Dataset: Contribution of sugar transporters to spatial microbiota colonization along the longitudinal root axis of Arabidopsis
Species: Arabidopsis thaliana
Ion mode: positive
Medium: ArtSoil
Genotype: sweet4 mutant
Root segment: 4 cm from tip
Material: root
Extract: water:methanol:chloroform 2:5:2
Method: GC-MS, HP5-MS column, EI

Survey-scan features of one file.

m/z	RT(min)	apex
113.0	9.14	3.9e3
83.0	9.14	2.0e3
84.0	9.14	1.8e3
99.0	9.14	1.7e3
254.1	9.14	3.5e3
203.1	9.14	2.4e3
239.0	9.14	1.8e3
180.0	9.15	4.4e3
136.0	9.15	2.2e3
129.0	9.19	2.5e3
183.0	9.21	2.6e3
179.0	9.26	2.2e3
116.0	9.26	3.9e3
100.1	9.27	8.5e3
202.0	9.27	4.8e3
200.0	9.27	2.0e3
144.0	9.27	2.0e3
186.0	9.27	3.7e3
102.0	9.28	3.7e3
189.0	9.28	1.0e4
205.1	9.28	3.9e3
190.0	9.28	2.5e3
292.1	9.28	7.3e3
103.0	9.28	6.8e3
117.0	9.29	5.3e3
183.0	9.29	1.8e3
101.0	9.29	3.8e3
89.0	9.30	1.9e3
222.0	9.30	2.5e3
341.0	9.30	2.3e3
86.0	9.32	3.7e3
285.1	9.33	8.2e3
174.1	9.33	4.4e3
99.0	9.35	8.3e3
113.0	9.35	4.5e3
256.1	9.35	9.0e3
255.1	9.35	8.9e3
257.1	9.35	2.9e3
143.0	9.37	3.6e3
103.0	9.42	6.1e3
